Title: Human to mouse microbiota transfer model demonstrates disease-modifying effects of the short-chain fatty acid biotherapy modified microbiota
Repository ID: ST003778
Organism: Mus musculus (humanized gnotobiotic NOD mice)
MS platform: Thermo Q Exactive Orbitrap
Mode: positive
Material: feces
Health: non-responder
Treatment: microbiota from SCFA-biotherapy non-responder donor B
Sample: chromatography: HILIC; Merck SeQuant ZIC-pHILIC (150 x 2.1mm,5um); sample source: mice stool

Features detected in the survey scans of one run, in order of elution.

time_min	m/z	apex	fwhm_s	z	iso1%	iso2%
13.44	339.1554	1.7e6	21	-	-	-
13.44	299.1605	1.1e6	34	-	-	-
13.45	255.1460	4.0e6	16	-	-	-
13.45	314.1457	2.6e6	49	-	-	-
13.45	297.1194	2.2e6	19	-	-	-
13.45	386.1664	1.4e6	37	-	-	-
13.45	538.2408	1.2e6	18	-	-	-
13.45	418.2296	1.1e6	42	-	-	-
13.47	323.1831	4.7e6	21	-	-	-
13.47	211.6060	2.8e6	13	2	25	-
13.47	292.1545	2.0e6	33	-	-	-
13.47	351.1579	1.8e6	18	-	-	-
13.48	436.2408	1.9e6	24	1	30	-
13.48	354.2029	1.3e6	18	-	-	-
13.50	332.1334	4.8e6	37	-	-	-
13.50	275.1608	2.5e6	32	-	-	-
13.51	370.1976	5.0e6	16	-	-	-
13.51	335.1456	2.5e6	17	-	-	-
13.51	436.1939	1.3e6	25	-	-	-
13.54	360.1664	5.6e6	29	-	-	-
13.54	296.1608	2.5e6	15	-	-	-
13.54	219.1345	1.5e6	14	-	-	-
13.56	274.1041	5.5e6	50	1	16	-
13.56	364.1994	3.5e6	15	-	-	-
13.56	346.1975	2.3e6	19	-	-	-
13.56	325.1760	2.2e6	15	-	-	-
13.56	347.1572	2.2e6	27	-	-	-
13.56	315.1146	1.7e6	28	-	-	-
13.56	211.0586	1.4e6	32	-	-	-
13.58	361.1729	3.0e6	29	-	-	-
13.58	401.1674	1.5e6	19	-	-	-
13.58	355.1498	1.4e6	25	-	-	-
13.58	358.1628	1.2e6	19	-	-	-
13.58	408.2346	1.1e6	31	-	-	-
13.59	399.1380	1.6e6	24	-	-	-
13.59	308.1213	1.3e6	7	-	-	-
13.61	318.1309	3.3e6	50	-	-	-
13.62	407.1662	5.0e6	25	-	-	-
13.62	377.1550	3.5e6	20	-	-	-
13.62	357.1652	2.0e6	17	-	-	-
13.62	326.1719	1.5e6	18	-	-	-
13.62	509.2625	1.3e6	17	-	-	-
13.64	304.1500	3.7e6	25	1	18	-
13.64	336.0917	2.3e6	23	-	-	-
13.64	243.0867	1.2e6	20	-	-	-
13.65	140.0346	4.5e6	31	-	-	-
13.65	271.1290	2.7e6	19	-	-	-
13.65	335.1621	2.5e6	15	-	-	-
13.65	458.1886	1.4e6	24	-	-	-
13.65	303.1554	1.2e6	30	-	-	-
13.65	322.1135	1.2e6	23	-	-	-
13.65	252.1447	1.1e6	14	-	-	-
13.67	164.0923	3.7e6	21	-	-	-
13.67	384.2133	2.3e6	20	-	-	-
13.67	189.1241	1.9e6	20	-	-	-
13.67	212.0414	1.5e6	16	-	-	-
13.67	444.2771	1.5e6	43	-	-	-
13.67	369.1640	1.2e6	56	-	-	-
13.68	376.1731	2.0e6	25	-	-	-
13.68	168.0624	2.0e6	15	-	-	-
13.68	244.1298	1.6e6	20	-	-	-
13.70	248.1247	3.5e6	15	-	-	-
13.70	245.1249	2.2e6	21	-	-	-
13.70	95.0602	2.0e6	21	-	-	-
13.70	282.1450	1.2e6	18	-	-	-
13.71	169.0743	2.6e6	16	-	-	-
13.71	150.0766	2.4e6	18	-	-	-
13.71	360.0707	1.7e6	14	-	-	-
13.71	294.1819	1.5e6	13	-	-	-
13.73	288.1210	2.0e6	31	-	-	-
13.73	256.1380	1.4e6	12	-	-	-
13.74	168.0655	2.0e6	9	-	-	-
13.74	132.0659	2.0e6	19	-	-	-
13.74	287.0881	1.6e6	15	-	-	-
13.76	240.0980	2.3e6	32	-	-	-
13.76	300.1674	1.7e6	18	-	-	-
13.76	398.1976	1.2e6	11	-	-	-
13.76	400.2187	1.2e6	19	-	-	-
13.77	210.0403	2.6e6	15	-	-	-
13.79	378.1771	3.4e6	29	-	-	-
13.79	187.1084	3.2e6	19	-	-	-
13.79	260.1723	1.3e6	16	-	-	-
13.79	328.1393	1.3e6	22	-	-	-
13.79	398.2035	1.2e6	13	-	-	-
13.80	214.0718	4.0e6	32	-	-	-
13.80	138.0553	3.1e6	16	-	-	-
13.80	421.1828	1.8e6	24	-	-	-
13.80	242.1335	1.4e6	13	-	-	-
13.83	254.1136	1.7e6	23	-	-	-
13.85	286.0539	6.0e6	23	-	-	-
13.85	226.0714	5.3e6	52	1	12	-
13.85	314.1363	2.9e6	15	-	-	-
13.85	392.1664	1.4e6	24	-	-	-
13.85	426.1610	1.3e6	25	-	-	-
13.86	132.1022	4.1e6	15	-	-	-
13.86	304.1378	2.6e6	13	-	-	-
13.86	388.1597	2.4e6	15	-	-	-
13.86	184.0723	2.2e6	25	-	-	-
13.86	283.1646	2.1e6	23	-	-	-
13.86	227.1396	1.9e6	15	-	-	-
